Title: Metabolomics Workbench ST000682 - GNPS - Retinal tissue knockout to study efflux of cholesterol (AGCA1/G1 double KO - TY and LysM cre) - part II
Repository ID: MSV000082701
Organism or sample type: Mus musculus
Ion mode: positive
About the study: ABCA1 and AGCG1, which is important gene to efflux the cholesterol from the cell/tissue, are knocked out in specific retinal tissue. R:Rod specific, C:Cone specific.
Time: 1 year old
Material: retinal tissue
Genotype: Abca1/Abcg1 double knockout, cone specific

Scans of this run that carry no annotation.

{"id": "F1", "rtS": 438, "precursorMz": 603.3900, "mzs": [143.0155, 301.1400, 329.2148, 515.4139, 532.4356, 532.4660], "intensities": [26, 100, 28, 58, 10, 5]}

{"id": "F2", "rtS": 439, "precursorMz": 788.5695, "mzs": [124.9993, 184.0726, 184.9603, 385.2753, 524.3688, 776.6055, 786.1024], "intensities": [4, 100, 4, 3, 5, 15, 15]}

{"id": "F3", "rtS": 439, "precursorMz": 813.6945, "mzs": [184.0724, 628.5372, 788.6168], "intensities": [72, 3, 100]}

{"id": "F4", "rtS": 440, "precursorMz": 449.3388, "mzs": [59.0631, 149.0231, 167.0318, 279.1591, 301.1413, 391.2841, 413.2670, 449.3392], "intensities": [86, 100, 9, 14, 5, 48, 85, 26]}

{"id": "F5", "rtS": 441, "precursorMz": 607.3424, "mzs": [252.2691, 264.2695, 282.2789, 530.5293, 548.5432], "intensities": [12, 100, 16, 6, 29]}

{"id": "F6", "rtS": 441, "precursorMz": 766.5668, "mzs": [264.2670, 282.2798, 292.3007, 361.2780, 363.2917, 364.2905, 365.2987, 389.3068, 548.5378, 558.5551, 576.5712, 607.3231, 615.5640, 625.5281, 697.4780, 738.6226, 756.5706, 766.5706], "intensities": [33, 4, 4, 4, 3, 4, 4, 5, 12, 5, 23, 54, 21, 7, 5, 47, 100, 48]}

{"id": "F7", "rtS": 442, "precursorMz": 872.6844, "mzs": [184.0723, 655.5665, 677.5496, 760.5839, 775.5278, 805.6774, 814.6237, 818.5674, 872.6840], "intensities": [13, 3, 5, 8, 4, 100, 26, 53, 8]}

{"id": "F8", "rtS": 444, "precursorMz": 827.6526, "mzs": [644.5982, 679.5687, 762.5964, 768.5870, 784.5386, 807.5825, 807.6852, 820.5905, 827.6620], "intensities": [7, 86, 20, 14, 5, 3, 6, 79, 100]}

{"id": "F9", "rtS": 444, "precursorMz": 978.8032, "mzs": [184.0732, 413.2663, 588.5340, 820.5902, 827.5886, 827.6616, 831.6970, 978.8153], "intensities": [12, 19, 91, 4, 8, 15, 100, 53]}

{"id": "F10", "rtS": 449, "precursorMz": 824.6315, "mzs": [184.0726, 639.4972, 641.5476, 683.5875, 739.5358, 765.5372, 824.6273], "intensities": [9, 82, 3, 12, 7, 4, 100]}

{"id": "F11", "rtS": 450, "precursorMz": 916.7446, "mzs": [184.0728, 309.2796, 639.4960, 641.5539, 683.5903, 765.5435, 824.6289, 916.7474], "intensities": [6, 7, 33, 4, 14, 7, 100, 44]}

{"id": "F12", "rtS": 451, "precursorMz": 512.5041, "mzs": [133.0857, 175.1114, 195.1286, 256.2664, 279.0954, 283.2637, 301.1383, 327.2049, 337.2047, 366.2632, 380.2779, 383.3297, 512.4988], "intensities": [2, 1, 1, 7, 2, 10, 21, 4, 3, 15, 2, 35, 100]}
